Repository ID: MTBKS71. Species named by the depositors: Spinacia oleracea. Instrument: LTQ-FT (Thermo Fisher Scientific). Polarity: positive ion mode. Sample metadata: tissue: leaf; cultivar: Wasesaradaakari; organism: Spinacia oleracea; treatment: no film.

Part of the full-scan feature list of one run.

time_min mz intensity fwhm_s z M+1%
20.61 368.556 1.1e4 10 - -
20.64 696.310 2.7e4 12 - -
20.64 263.103 1.4e4 10 - -
20.68 687.179 3.1e4 8 - -
20.68 425.239 1.3e4 8 - -
20.68 460.680 1.1e4 10 - -
20.71 589.193 3.1e4 10 - -
20.71 236.184 2.7e4 44 - -
20.71 803.172 2.5e4 15 1 77
20.71 614.237 2.4e4 14 - -
20.71 552.815 2.0e4 16 - -
20.71 789.727 1.8e4 12 - -
20.71 502.559 1.6e4 8 - -
20.71 921.342 1.5e4 16 - -
20.71 502.567 1.3e4 14 - -
20.75 614.257 3.0e4 13 - -
20.75 789.749 2.5e4 22 - -
20.75 502.581 2.0e4 6 - -
20.75 269.139 1.7e4 17 - -
20.75 825.211 1.1e4 8 - -
20.78 552.834 2.4e4 8 - -
20.78 394.883 2.0e4 21 - -
20.78 921.382 1.9e4 11 - -
20.78 425.256 1.8e4 19 - -
20.78 460.693 1.7e4 19 - -
20.78 368.555 1.1e4 51 - -
20.81 789.763 2.8e4 11 - -
20.81 552.841 2.5e4 15 - -
20.81 394.890 2.3e4 21 - -
20.81 425.266 2.0e4 17 - -
20.81 657.132 1.5e4 9 - -
20.81 249.206 1.1e4 7 - -
20.83 333.061 3.0e4 5 - -
20.83 1265.446 1.8e4 11 1 75
20.83 658.192 1.3e4 7 - -
20.83 359.726 8.1e3 37 - -
20.83 539.607 7.8e3 31 - -
20.86 552.848 2.0e4 15 - -
20.86 502.592 1.4e4 9 - -
20.86 1138.500 1.4e4 11 2 126
20.86 394.896 1.2e4 11 - -
20.86 368.566 1.2e4 9 - -
20.86 425.273 1.1e4 11 - -
20.86 223.482 7.5e3 13 - -
20.89 614.268 3.0e4 21 - -
20.89 309.998 1.2e4 33 - -
20.89 266.233 9.6e3 25 - -
20.92 924.180 2.4e4 11 - -
20.92 981.871 2.4e4 8 2 77
20.92 924.293 2.2e4 8 - -
20.92 1122.002 1.8e4 16 - -
20.92 389.218 1.7e4 8 - -
20.92 873.059 1.6e4 12 - -
20.92 982.255 1.5e4 14 - -
20.92 1078.897 1.4e4 17 - -
20.92 1122.578 1.4e4 8 - -
20.92 610.213 9.7e3 49 - -
20.92 1123.428 9.3e3 20 - -
20.92 378.030 7.4e3 24 - -
20.96 1047.406 2.7e4 10 3 100
20.96 1122.220 2.6e4 12 - -
20.96 1122.071 2.6e4 8 - -
20.96 982.067 2.4e4 10 - -
20.96 982.315 2.3e4 18 - -
20.96 982.119 2.2e4 16 - -
20.96 981.940 2.1e4 18 - -
20.96 1047.202 2.1e4 8 3 146
20.96 924.354 1.9e4 8 - -
20.96 1121.932 1.9e4 6 2 199
20.96 1122.276 1.8e4 12 1 41
20.96 1047.661 1.5e4 12 - -
20.96 1208.621 1.5e4 10 - -
20.96 872.941 1.2e4 16 - -
20.96 1048.327 1.1e4 18 - -
20.96 924.113 9.5e3 12 - -
20.99 1122.359 3.1e4 14 - -
20.99 1122.145 2.8e4 14 - -
20.99 924.533 2.0e4 8 - -
20.99 1208.306 1.4e4 10 - -
20.99 873.114 1.2e4 8 - -
20.99 924.476 1.2e4 18 - -
20.99 249.206 1.0e4 13 - -
21.02 979.273 1.8e4 8 - -
21.02 983.247 1.4e4 12 - -
21.02 623.198 1.4e4 6 - -
21.02 394.875 1.2e4 8 - -
21.02 541.282 1.2e4 67 - -
21.02 924.592 1.0e4 14 - -
21.02 983.002 1.0e4 16 - -
21.02 924.709 8.7e3 12 - -
21.02 926.824 7.5e3 14 - -
21.06 425.093 2.4e4 12 - -
21.06 691.038 2.2e4 30 - -
21.06 730.211 1.9e4 8 - -
21.06 591.172 1.0e4 20 - -
21.06 950.332 9.5e3 20 1 42
21.06 789.768 8.7e3 10 - -
21.06 1122.646 8.6e3 12 - -
21.09 833.237 1.4e4 12 - -
21.13 413.108 3.0e4 10 - -
